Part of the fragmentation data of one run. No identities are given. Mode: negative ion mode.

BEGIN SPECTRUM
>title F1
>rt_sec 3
• 452.00(100)
END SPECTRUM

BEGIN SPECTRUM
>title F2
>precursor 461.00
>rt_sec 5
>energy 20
• 460.94(100)
• 440.92(41)
• 316.99(41)
• 400.96(26)
• 380.95(24)
• 420.94(21)
• 337.00(17)
• 356.99(17)
• 332.94(15)
• 314.96(15)
• 376.96(12)
• 313.00(11)
• 341.06(11)
• 361.00(11)
• 416.94(11)
• 442.93(10)
• 372.95(9)
• 352.96(9)
• 414.82(8)
• 306.97(7)
• 335.06(7)
• 355.01(7)
• 311.12(7)
• 253.12(6)
• 296.95(6)
• 272.99(6)
• 339.05(5)
• 297.16(4)
• 256.95(4)
• 308.96(4)
• 206.94(4)
• 374.73(4)
• 113.00(4)
• 329.67(4)
• 145.03(3)
• 251.15(3)
END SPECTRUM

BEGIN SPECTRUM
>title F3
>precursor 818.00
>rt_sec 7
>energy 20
• 817.76(100)
• 393.93(83)
• 758.00(70)
• 357.85(60)
• 385.98(60)
• 738.00(60)
• 609.98(57)
• 512.10(50)
• 797.80(50)
• 543.92(47)
• 304.10(40)
• 322.95(40)
• 613.93(40)
• 717.95(40)
• 554.03(37)
• 697.92(37)
• 305.93(33)
• 330.01(33)
• 437.18(33)
• 446.93(33)
• 597.89(33)
• 677.93(33)
• 633.94(30)
• 388.20(27)
• 395.95(27)
• 424.85(27)
• 516.04(27)
• 518.00(27)
• 536.94(27)
• 540.87(27)
• 611.96(27)
• 655.99(27)
• 661.71(27)
• 693.85(27)
• 387.97(23)
• 728.88(23)
END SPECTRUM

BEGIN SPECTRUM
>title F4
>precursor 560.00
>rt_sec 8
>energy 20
• 559.88(100)
• 395.95(81)
• 326.01(74)
• 352.02(63)
• 283.00(60)
• 310.76(55)
• 439.87(52)
• 302.98(42)
• 513.84(40)
• 113.03(39)
• 327.95(39)
• 368.10(39)
• 539.88(39)
• 338.95(34)
• 337.95(32)
• 359.99(31)
• 164.25(29)
• 315.00(29)
• 329.10(29)
• 375.93(27)
• 399.96(26)
• 479.92(26)
• 347.19(24)
• 364.09(24)
• 165.07(23)
• 216.93(23)
• 326.96(23)
• 365.97(23)
• 459.89(23)
• 243.09(21)
• 429.89(21)
• 520.01(21)
• 172.06(19)
• 305.00(19)
• 323.97(19)
• 403.95(19)
END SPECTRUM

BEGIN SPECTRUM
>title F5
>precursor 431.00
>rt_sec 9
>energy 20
• 412.77(100)
• 430.93(67)
• 370.95(50)
• 410.87(41)
• 306.98(37)
• 390.95(34)
• 350.94(29)
• 304.99(16)
• 268.95(14)
• 330.96(14)
• 322.95(13)
• 184.95(12)
• 261.13(12)
• 327.05(10)
• 343.02(10)
• 257.08(9)
• 346.96(9)
• 192.99(9)
• 307.42(9)
• 325.14(9)
• 267.02(8)
• 311.06(8)
• 383.08(7)
• 398.90(7)
• 239.06(7)
• 366.93(7)
• 411.20(6)
• 372.93(6)
• 221.03(5)
• 308.94(5)
• 391.39(5)
• 165.06(5)
• 183.07(5)
• 302.95(5)
• 413.29(4)
• 147.13(4)
END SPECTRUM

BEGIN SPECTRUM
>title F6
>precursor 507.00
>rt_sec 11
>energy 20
• 506.92(100)
• 486.94(32)
• 386.95(30)
• 343.00(22)
• 466.90(21)
• 323.04(18)
• 366.96(17)
• 382.94(16)
• 426.89(15)
• 403.00(14)
• 303.04(13)
• 446.91(11)
• 325.03(11)
• 374.76(11)
• 298.97(10)
• 306.97(10)
• 321.02(9)
• 358.96(9)
• 360.96(9)
• 396.97(9)
• 317.00(8)
• 423.02(8)
• 438.99(8)
• 229.90(7)
• 362.91(7)
• 370.96(7)
• 323.48(6)
• 340.95(6)
• 420.87(6)
• 380.97(6)
• 425.06(6)
• 398.93(5)
• 445.10(5)
• 488.92(5)
• 230.97(5)
• 428.92(5)
END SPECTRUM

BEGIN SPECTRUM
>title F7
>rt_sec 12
• 559.71(100)
END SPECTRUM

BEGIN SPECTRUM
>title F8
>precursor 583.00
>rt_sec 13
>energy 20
• 582.87(100)
• 418.93(55)
• 378.89(38)
• 438.95(36)
• 562.87(35)
• 398.93(23)
• 304.95(22)
• 359.15(21)
• 523.02(21)
• 368.97(19)
• 311.00(19)
• 396.93(19)
• 331.00(15)
• 402.93(15)
• 300.99(15)
• 328.98(14)
• 337.02(14)
• 462.90(14)
• 358.91(14)
• 334.97(13)
• 498.98(13)
• 502.92(13)
• 482.92(13)
• 374.96(12)
• 372.94(12)
• 408.99(12)
• 514.94(12)
• 420.98(11)
• 545.07(11)
• 353.09(11)
• 394.90(11)
• 543.06(11)
• 370.89(11)
• 390.94(10)
• 564.90(10)
• 458.96(10)
END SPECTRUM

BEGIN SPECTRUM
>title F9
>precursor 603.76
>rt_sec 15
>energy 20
• 603.87(100)
• 583.97(56)
• 604.09(39)
• 306.94(37)
• 399.98(36)
• 347.06(33)
• 543.88(31)
• 337.90(27)
• 419.96(27)
• 459.94(26)
• 457.94(25)
• 499.96(25)
• 353.98(21)
• 369.96(21)
• 365.99(20)
• 383.98(20)
• 304.10(19)
• 480.06(19)
• 517.75(19)
• 304.90(18)
• 503.90(18)
• 563.91(18)
• 308.99(17)
• 361.97(16)
• 366.95(16)
• 408.05(16)
• 523.96(16)
• 363.95(15)
• 535.84(15)
• 315.93(14)
• 320.96(14)
• 359.99(14)
• 360.45(14)
• 388.01(14)
• 483.91(14)
• 435.92(13)
END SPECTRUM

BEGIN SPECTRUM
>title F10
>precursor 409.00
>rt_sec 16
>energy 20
• 408.93(100)
• 304.97(44)
• 368.96(26)
• 388.94(23)
• 300.98(17)
• 328.97(16)
• 348.99(14)
• 312.88(13)
• 294.88(9)
• 344.98(9)
• 390.93(9)
• 285.00(8)
• 309.06(8)
• 340.94(7)
• 329.17(7)
• 276.90(6)
• 320.96(6)
• 265.01(6)
• 360.98(5)
• 274.90(5)
• 303.00(5)
• 140.94(5)
• 260.98(5)
• 239.09(4)
• 322.95(4)
• 196.98(4)
• 317.00(4)
• 381.02(4)
• 245.02(3)
• 324.96(3)
• 145.10(3)
• 372.82(3)
• 117.07(3)
• 118.88(3)
• 153.19(3)
• 292.87(3)
END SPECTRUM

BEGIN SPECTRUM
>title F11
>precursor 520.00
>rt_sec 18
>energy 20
• 519.95(100)
• 315.99(26)
• 395.96(25)
• 355.94(21)
• 499.90(21)
• 501.76(19)
• 502.14(18)
• 479.90(16)
• 375.96(14)
• 419.97(13)
• 329.95(13)
• 346.95(13)
• 491.96(13)
• 307.06(10)
• 415.94(10)
• 193.06(10)
• 434.99(10)
• 439.96(9)
• 372.10(9)
• 367.95(8)
• 373.94(8)
• 328.02(8)
• 460.04(7)
• 221.09(7)
• 241.05(7)
• 379.96(7)
• 437.81(7)
• 399.92(6)
• 297.99(6)
• 357.98(6)
• 429.90(6)
• 263.05(5)
• 304.01(5)
• 312.18(5)
• 332.90(5)
• 397.86(5)
END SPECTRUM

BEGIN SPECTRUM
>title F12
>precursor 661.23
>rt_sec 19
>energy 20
• 660.90(100)
• 436.89(57)
• 456.95(47)
• 442.95(43)
• 302.96(42)
• 448.93(40)
• 448.46(39)
• 476.93(39)
• 372.91(38)
• 496.90(36)
• 540.89(34)
• 399.05(32)
• 620.91(31)
• 453.00(29)
• 351.00(28)
• 396.95(28)
• 354.98(25)
• 640.87(25)
• 422.91(24)
• 326.99(23)
• 366.98(23)
• 416.92(23)
• 430.85(22)
• 450.88(22)
• 454.90(22)
• 380.98(21)
• 514.95(21)
• 560.92(21)
• 374.89(19)
• 492.90(19)
• 346.96(18)
• 520.92(18)
• 323.03(16)
• 518.99(16)
• 368.91(14)
• 642.87(14)
END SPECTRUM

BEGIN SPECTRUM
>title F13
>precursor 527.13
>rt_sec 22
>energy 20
• 526.92(100)
• 362.98(35)
• 506.93(32)
• 382.97(26)
• 486.88(24)
• 323.00(23)
• 402.95(22)
• 426.92(21)
• 466.94(21)
• 342.99(17)
• 305.01(17)
• 338.99(17)
• 446.93(16)
• 420.90(15)
• 444.86(14)
• 318.99(14)
• 418.98(12)
• 422.90(12)
• 364.95(12)
• 378.92(12)
• 303.00(11)
• 325.00(11)
• 359.02(10)
• 307.00(10)
• 361.00(10)
• 374.97(10)
• 333.05(9)
• 355.00(9)
• 356.89(9)
• 438.94(9)
• 442.88(9)
• 508.90(9)
• 352.91(9)
• 314.96(8)
• 313.01(8)
• 317.00(8)
END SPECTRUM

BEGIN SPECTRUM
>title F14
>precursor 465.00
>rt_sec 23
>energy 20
• 464.92(100)
• 444.90(36)
• 404.92(35)
• 301.01(35)
• 320.99(33)
• 340.99(29)
• 424.90(26)
• 384.95(18)
• 360.97(17)
• 380.95(15)
• 299.06(13)
• 365.00(12)
• 223.00(12)
• 338.98(10)
• 253.18(10)
• 379.00(8)
• 318.99(8)
• 337.00(8)
• 356.94(8)
• 214.24(7)
• 260.97(7)
• 313.07(7)
• 344.95(7)
• 186.96(7)
• 317.03(6)
• 324.96(6)
• 396.85(6)
• 400.90(6)
• 276.99(5)
• 321.32(5)
• 334.83(5)
• 251.18(5)
• 398.97(4)
• 421.09(4)
• 231.15(4)
• 281.04(4)
END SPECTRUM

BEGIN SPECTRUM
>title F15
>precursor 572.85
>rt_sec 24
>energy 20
• 572.89(100)
• 552.91(60)
• 428.98(53)
• 532.96(35)
• 472.92(32)
• 512.93(31)
• 384.99(27)
• 448.92(25)
• 340.95(24)
• 424.90(23)
• 344.99(20)
• 360.97(20)
• 368.96(19)
• 324.99(19)
• 349.05(19)
• 316.98(18)
• 408.95(18)
• 378.99(17)
• 301.02(15)
• 364.91(13)
• 388.98(13)
• 343.07(12)
• 509.02(11)
• 554.76(11)
• 492.90(11)
• 374.98(10)
• 390.99(10)
• 468.89(10)
• 406.87(9)
• 525.24(9)
• 318.92(9)
• 363.05(9)
• 393.00(9)
• 314.96(9)
• 305.01(8)
• 335.06(8)
END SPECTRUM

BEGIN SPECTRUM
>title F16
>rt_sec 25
• 476.00(100)
END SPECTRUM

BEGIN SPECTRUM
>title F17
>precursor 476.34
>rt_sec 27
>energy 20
• 412.75(100)
• 475.96(72)
• 436.96(30)
• 435.90(30)
• 332.96(28)
• 329.08(24)
• 374.93(24)
• 391.89(22)
• 457.00(22)
• 456.03(21)
• 396.93(21)
• 395.91(20)
• 319.94(19)
• 303.17(17)
• 347.98(17)
• 415.00(17)
• 312.95(16)
• 317.03(16)
• 352.96(16)
• 372.95(15)
• 271.15(14)
• 407.90(13)
• 351.93(13)
• 312.03(12)
• 346.97(12)
• 172.16(11)
• 416.93(11)
• 219.00(11)
• 327.98(11)
• 214.11(10)
• 392.90(10)
• 416.00(10)
• 198.97(10)
• 342.24(10)
• 376.94(10)
• 308.95(9)
END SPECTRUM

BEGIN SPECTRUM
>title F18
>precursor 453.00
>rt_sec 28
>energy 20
• 452.94(100)
• 412.93(33)
• 392.94(31)
• 328.98(29)
• 349.02(22)
• 366.92(16)
• 432.88(16)
• 304.95(15)
• 352.95(14)
• 308.96(14)
• 372.96(13)
• 453.23(12)
• 435.10(10)
• 409.06(10)
• 301.03(10)
• 327.04(9)
• 112.99(9)
• 346.93(9)
• 388.92(9)
• 331.03(8)
• 364.95(8)
• 288.97(6)
• 434.79(6)
• 332.93(6)
• 313.12(6)
• 245.05(5)
• 289.20(5)
• 384.91(5)
• 171.10(4)
• 306.97(4)
• 404.91(4)
• 299.03(4)
• 362.95(4)
• 318.99(4)
• 324.98(4)
• 350.91(4)
END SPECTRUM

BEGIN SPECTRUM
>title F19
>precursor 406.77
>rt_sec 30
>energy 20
• 406.91(100)
• 310.92(82)
• 292.88(53)
• 274.89(40)
• 366.96(24)
• 386.93(21)
• 388.88(20)
• 326.97(17)
• 346.97(14)
• 302.95(12)
• 299.08(8)
• 306.97(8)
• 301.04(8)
• 370.81(8)
• 322.98(6)
• 282.94(6)
• 338.95(6)
• 343.00(6)
• 214.94(5)
• 319.03(5)
• 305.04(5)
• 233.01(5)
• 294.95(4)
• 321.11(4)
• 352.81(4)
• 115.24(4)
• 359.07(4)
• 217.00(4)
• 361.10(3)
• 112.95(3)
• 239.01(3)
• 330.95(3)
• 231.10(3)
• 307.38(3)
• 255.06(2)
• 293.41(2)
END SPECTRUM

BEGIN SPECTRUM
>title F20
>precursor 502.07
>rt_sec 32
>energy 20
• 501.96(100)
• 405.90(33)
• 376.10(24)
• 481.89(24)
• 337.90(23)
• 357.98(22)
• 441.89(22)
• 461.94(22)
• 317.93(19)
• 398.05(19)
• 355.92(18)
• 388.04(18)
• 421.95(18)
• 308.27(16)
• 329.98(16)
• 414.98(14)
• 320.02(13)
• 200.00(12)
• 373.91(12)
• 377.94(12)
• 332.04(10)
• 339.86(10)
• 401.98(10)
• 287.14(9)
• 310.01(9)
• 343.87(9)
• 225.04(8)
• 342.96(8)
• 465.76(8)
• 345.92(7)
• 165.08(6)
• 183.09(6)
• 198.95(6)
• 361.95(6)
• 368.11(6)
• 399.91(6)
END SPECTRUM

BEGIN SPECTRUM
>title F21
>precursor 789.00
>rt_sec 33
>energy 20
• 788.88(100)
• 438.89(67)
• 644.99(56)
• 538.92(52)
• 624.93(42)
• 428.96(41)
• 586.84(41)
• 748.94(38)
• 584.87(36)
• 604.89(36)
• 768.85(36)
• 366.96(34)
• 546.97(34)
• 431.02(31)
• 347.00(30)
• 405.06(30)
• 418.88(28)
• 482.00(28)
• 494.99(28)
• 565.25(28)
• 684.95(28)
• 316.97(27)
• 668.90(27)
• 370.97(25)
• 501.00(25)
• 553.97(25)
• 320.95(23)
• 448.85(23)
• 770.80(23)
• 359.00(19)
• 459.00(19)
• 501.48(19)
• 524.92(19)
• 539.10(19)
• 483.04(17)
• 688.82(17)
END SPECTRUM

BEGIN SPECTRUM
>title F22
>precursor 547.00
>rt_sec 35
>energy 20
• 546.95(100)
• 403.00(55)
• 362.94(53)
• 526.92(45)
• 382.96(37)
• 342.97(36)
• 422.96(27)
• 400.94(26)
• 325.03(24)
• 466.93(24)
• 506.86(23)
• 356.99(22)
• 446.96(20)
• 315.04(20)
• 360.99(20)
• 440.90(19)
• 330.99(19)
• 334.99(18)
• 323.04(18)
• 386.96(17)
• 398.96(17)
• 406.95(16)
• 305.07(16)
• 358.99(16)
• 365.00(15)
• 486.97(15)
• 344.97(14)
• 442.99(13)
• 426.88(13)
• 482.98(13)
• 321.03(13)
• 338.95(13)
• 333.00(12)
• 340.94(12)
• 380.92(12)
• 383.34(12)
END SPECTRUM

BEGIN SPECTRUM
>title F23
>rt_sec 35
• 503.33(100)
• 539.00(29)
END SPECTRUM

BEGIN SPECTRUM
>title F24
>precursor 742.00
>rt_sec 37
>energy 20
• 741.90(100)
• 389.90(79)
• 384.97(77)
• 466.87(55)
• 557.90(52)
• 721.88(50)
• 578.06(46)
• 415.99(43)
• 418.90(43)
• 518.03(43)
• 690.65(38)
• 553.89(36)
• 457.98(32)
• 562.35(32)
• 378.99(27)
• 400.94(27)
• 461.95(27)
• 513.90(27)
• 537.98(27)
• 359.93(25)
• 425.03(25)
• 480.01(25)
• 724.09(25)
• 478.01(23)
• 444.00(21)
• 465.00(21)
• 512.10(21)
• 621.96(21)
• 677.93(20)
• 325.98(18)
• 336.04(18)
• 382.92(18)
• 638.99(18)
• 661.92(18)
• 682.04(18)
• 429.86(16)
END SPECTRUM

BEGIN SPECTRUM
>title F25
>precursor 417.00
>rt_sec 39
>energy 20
• 416.92(100)
• 356.96(45)
• 396.96(40)
• 352.83(36)
• 328.98(30)
• 376.96(26)
• 336.96(19)
• 316.97(16)
• 398.80(14)
• 348.95(12)
• 330.95(11)
• 308.97(10)
• 273.01(10)
• 314.93(8)
• 296.95(7)
• 332.98(6)
• 313.00(6)
• 368.95(5)
• 306.86(5)
• 228.99(4)
• 292.94(4)
• 357.66(4)
• 209.09(4)
• 233.09(4)
• 289.00(4)
• 135.12(4)
• 249.00(4)
• 125.08(4)
• 193.02(3)
• 318.98(3)
• 179.04(3)
• 301.02(3)
• 373.00(3)
• 187.02(3)
• 165.04(2)
• 311.12(2)
END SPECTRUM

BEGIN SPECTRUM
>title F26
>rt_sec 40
• 577.00(100)
• 426.76(21)
END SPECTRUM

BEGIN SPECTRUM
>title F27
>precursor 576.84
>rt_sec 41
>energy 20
• 576.91(100)
• 412.97(35)
• 392.98(22)
• 432.96(22)
• 409.01(21)
• 384.95(20)
• 326.96(20)
• 372.94(20)
• 352.96(19)
• 492.89(18)
• 556.92(18)
• 328.95(15)
• 452.94(14)
• 516.91(13)
• 363.01(13)
• 490.96(13)
• 558.60(12)
• 558.91(12)
• 344.96(11)
• 536.90(11)
• 347.00(11)
• 496.87(11)
• 299.12(10)
• 302.96(10)
• 300.99(9)
• 420.87(9)
• 323.04(8)
• 317.00(7)
• 350.91(7)
• 428.98(7)
• 476.91(7)
• 319.07(7)
• 325.06(7)
• 343.01(7)
• 371.01(7)
• 436.90(7)
END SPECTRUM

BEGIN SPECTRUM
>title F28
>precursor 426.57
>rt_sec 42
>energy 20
• 426.95(100)
• 406.92(41)
• 347.00(28)
• 366.97(23)
• 386.91(21)
• 322.99(15)
• 300.91(15)
• 343.02(13)
• 298.94(13)
• 352.81(12)
• 303.04(12)
• 316.94(12)
• 354.83(10)
• 327.04(10)
• 319.09(9)
• 382.94(8)
• 307.00(7)
• 265.01(7)
• 341.02(7)
• 328.95(6)
• 310.97(6)
• 339.03(5)
• 362.97(5)
• 387.37(5)
• 147.10(5)
• 330.92(5)
• 256.92(5)
• 408.90(5)
• 157.10(4)
• 282.97(4)
• 314.97(4)
• 262.97(4)
• 278.94(4)
• 334.97(4)
• 230.99(3)
• 199.07(3)
END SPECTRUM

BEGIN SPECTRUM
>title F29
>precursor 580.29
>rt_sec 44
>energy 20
• 415.95(100)
• 352.96(64)
• 436.20(58)
• 349.99(54)
• 376.00(54)
• 335.96(51)
• 371.09(44)
• 479.89(42)
• 495.91(39)
• 298.10(38)
• 300.99(38)
• 330.00(38)
• 356.05(38)
• 561.02(38)
• 580.09(38)
• 228.98(33)
• 338.97(32)
• 347.95(32)
• 331.18(31)
• 580.42(31)
• 354.40(29)
• 354.90(29)
• 362.00(29)
• 406.96(29)
• 425.95(29)
• 453.87(29)
• 536.90(29)
• 512.93(26)
• 391.96(25)
• 476.01(25)
• 488.98(25)
• 520.94(25)
• 400.04(22)
• 410.86(22)
• 237.15(21)
• 353.97(21)
END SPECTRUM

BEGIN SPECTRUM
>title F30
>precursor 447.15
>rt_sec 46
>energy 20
• 446.92(100)
• 322.96(52)
• 302.99(44)
• 406.96(43)
• 386.94(36)
• 326.95(28)
• 343.00(28)
• 426.91(27)
• 366.97(27)
• 346.96(26)
• 282.97(25)
• 320.99(15)
• 305.02(14)
• 364.85(12)
• 214.07(11)
• 344.95(11)
• 340.97(10)
• 359.03(10)
• 263.06(9)
• 346.78(9)
• 354.96(9)
• 361.00(9)
• 339.04(8)
• 297.02(8)
• 301.17(8)
• 362.99(8)
• 427.49(7)
• 378.95(6)
• 428.95(6)
• 318.96(6)
• 356.94(6)
• 307.00(6)
• 447.49(5)
• 180.98(5)
• 279.01(5)
• 299.03(5)
END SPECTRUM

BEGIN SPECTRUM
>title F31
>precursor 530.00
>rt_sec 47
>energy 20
• 529.97(100)
• 343.98(32)
• 509.94(32)
• 405.93(31)
• 499.80(31)
• 335.97(24)
• 449.98(24)
• 386.00(22)
• 339.96(21)
• 437.74(19)
• 365.90(18)
• 306.02(16)
• 321.98(15)
• 339.12(15)
• 351.93(15)
• 412.88(15)
• 404.05(13)
• 490.07(12)
• 442.58(10)
• 389.92(6)
• 489.90(6)
• 395.91(4)
• 469.86(4)
END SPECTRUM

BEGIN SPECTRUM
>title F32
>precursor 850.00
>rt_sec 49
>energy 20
• 553.85(100)
• 476.94(97)
• 555.02(97)
• 621.89(93)
• 789.90(90)
• 378.98(80)
• 509.00(70)
• 316.25(60)
• 433.35(60)
• 450.14(60)
• 464.93(60)
• 646.85(60)
• 799.92(60)
• 849.83(60)
• 351.95(50)
• 517.01(43)
• 448.98(40)
• 491.98(40)
• 532.88(40)
• 572.90(40)
• 686.08(40)
• 749.80(40)
• 831.95(40)
• 472.90(33)
• 653.97(33)
• 329.95(30)
• 422.85(30)
• 518.05(30)
• 565.75(30)
• 647.95(30)
• 691.96(30)
• 751.90(30)
• 430.19(27)
• 460.99(27)
• 558.90(27)
• 586.89(27)
END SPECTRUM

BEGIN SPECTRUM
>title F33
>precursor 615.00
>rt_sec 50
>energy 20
• 614.87(100)
• 594.91(59)
• 450.92(39)
• 384.94(36)
• 315.10(34)
• 514.92(31)
• 574.92(31)
• 430.90(29)
• 390.95(27)
• 329.07(25)
• 433.06(24)
• 470.90(24)
• 410.98(18)
• 354.93(16)
• 389.12(16)
• 398.95(16)
• 495.09(16)
• 402.92(15)
• 490.86(15)
• 323.05(15)
• 342.99(15)
• 350.85(14)
• 596.86(14)
• 408.91(13)
• 306.86(13)
• 331.01(13)
• 380.95(13)
• 382.91(13)
• 395.05(13)
• 554.90(13)
• 364.96(12)
• 400.96(12)
• 412.92(12)
• 486.84(12)
• 578.89(12)
• 368.84(10)
END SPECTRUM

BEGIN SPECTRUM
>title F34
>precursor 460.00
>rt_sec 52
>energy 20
• 459.94(100)
• 181.01(33)
• 182.98(24)
• 203.00(23)
• 441.89(20)
• 331.95(18)
• 117.00(17)
• 419.98(16)
• 399.94(15)
• 391.93(12)
• 287.06(12)
• 413.78(12)
• 439.91(11)
• 376.04(10)
• 339.94(10)
• 360.10(9)
• 171.96(8)
• 266.99(8)
• 316.00(8)
• 336.08(8)
• 185.13(7)
• 421.93(7)
• 351.90(6)
• 355.96(6)
• 362.11(6)
• 379.98(6)
• 148.03(5)
• 210.98(5)
• 327.99(5)
• 333.96(5)
• 373.95(5)
• 159.25(4)
• 214.11(4)
• 431.90(4)
• 423.79(4)
• 175.01(3)
END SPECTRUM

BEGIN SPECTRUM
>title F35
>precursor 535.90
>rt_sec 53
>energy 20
• 535.96(100)
• 515.93(42)
• 391.95(35)
• 476.04(31)
• 372.02(30)
• 385.98(24)
• 455.95(20)
• 328.97(19)
• 471.94(18)
• 324.05(15)
• 330.06(14)
• 429.94(14)
• 451.90(14)
• 203.02(13)
• 354.09(13)
• 495.97(12)
• 362.00(11)
• 237.05(10)
• 377.00(10)
• 409.90(10)
• 468.98(10)
• 335.00(10)
• 387.42(10)
• 416.00(10)
• 323.17(9)
• 259.07(9)
• 406.10(9)
• 428.60(9)
• 431.96(9)
• 331.89(8)
• 411.99(8)
• 348.10(8)
• 352.02(8)
• 517.73(8)
• 225.04(7)
• 319.05(7)
END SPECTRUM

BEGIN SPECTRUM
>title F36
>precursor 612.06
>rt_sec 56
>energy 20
• 611.94(100)
• 427.99(62)
• 551.91(59)
• 591.91(45)
• 396.95(43)
• 378.96(38)
• 447.93(31)
• 332.96(30)
• 380.02(30)
• 305.99(26)
• 385.98(24)
• 407.96(23)
• 359.97(21)
• 421.98(21)
• 425.95(19)
• 431.97(19)
• 491.93(19)
• 438.92(18)
• 467.92(18)
• 531.88(18)
• 181.12(18)
• 381.90(18)
• 465.90(18)
• 378.05(17)
• 387.93(17)
• 545.00(17)
• 314.00(16)
• 390.11(16)
• 454.92(15)
• 455.90(14)
• 533.94(14)
• 571.91(14)
• 400.12(14)
• 361.92(13)
• 404.00(13)
• 413.90(13)
END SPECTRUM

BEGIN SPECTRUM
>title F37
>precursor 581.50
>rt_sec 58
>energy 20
• 304.96(100)
• 561.98(56)
• 500.85(48)
• 323.00(45)
• 437.96(37)
• 461.89(36)
• 522.12(35)
• 545.03(32)
• 561.00(32)
• 392.93(31)
• 416.88(31)
• 480.99(31)
• 352.91(29)
• 374.96(29)
• 436.95(28)
• 481.95(28)
• 513.75(28)
• 563.03(28)
• 338.02(27)
• 360.95(27)
• 409.09(27)
• 440.94(27)
• 502.04(27)
• 305.11(24)
• 377.91(24)
• 410.97(24)
• 414.85(24)
• 514.28(23)
• 328.95(21)
• 417.94(21)
• 495.98(21)
• 139.25(20)
• 336.92(19)
• 347.97(19)
• 456.96(19)
• 367.05(16)
END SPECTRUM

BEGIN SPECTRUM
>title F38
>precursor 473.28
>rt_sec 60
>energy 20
• 472.94(100)
• 328.96(49)
• 452.89(37)
• 432.98(30)
• 348.97(27)
• 392.96(20)
• 305.02(20)
• 412.92(17)
• 369.01(14)
• 325.01(12)
• 372.95(12)
• 299.09(11)
• 323.06(11)
• 307.00(11)
• 435.04(11)
• 301.05(11)
• 370.98(10)
• 302.95(9)
• 346.97(8)
• 352.97(7)
• 316.98(7)
• 342.99(6)
• 364.95(6)
• 309.04(6)
• 280.95(6)
• 408.97(6)
• 314.95(6)
• 429.00(5)
• 454.89(5)
• 320.94(5)
• 329.30(5)
• 384.98(5)
• 217.04(5)
• 339.00(4)
• 268.95(4)
• 283.52(4)
END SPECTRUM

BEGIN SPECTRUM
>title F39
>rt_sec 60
• 612.43(100)
• 539.00(80)
• 403.40(60)
END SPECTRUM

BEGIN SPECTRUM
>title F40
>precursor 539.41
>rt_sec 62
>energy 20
• 354.96(100)
• 394.97(86)
• 518.93(84)
• 498.95(76)
• 361.02(75)
• 374.96(75)
• 418.90(75)
• 334.99(61)
• 330.97(60)
• 317.10(51)
• 310.95(47)
• 454.93(46)
• 433.10(44)
• 302.98(43)
• 436.99(43)
• 370.94(40)
• 419.90(39)
• 458.92(37)
• 478.91(37)
• 314.95(36)
• 438.92(35)
• 414.93(34)
• 471.86(33)
• 375.91(31)
• 399.01(28)
• 474.92(27)
• 521.67(27)
• 305.12(26)
• 298.98(25)
• 346.93(25)
• 434.95(25)
• 349.12(24)
• 371.94(24)
• 328.95(23)
• 366.97(23)
• 397.00(23)
END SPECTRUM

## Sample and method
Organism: Mus musculus
MS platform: ABI Sciex 5500 QTrap
Method: precursor scan 283, negative mode, C18
Genotype: Gpx4 knockout
Material: embryonic eye lens
Time: embryonic day 18.5
Run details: sample source: Eye lens tissue; chromatography: Reversed phase; Thermo Accucore C18 (100 x 4.6mm, 2um)
Data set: Deficiency in glutathione peroxidase 4 (GPX4) results in abnormal lens development and newborn cataract
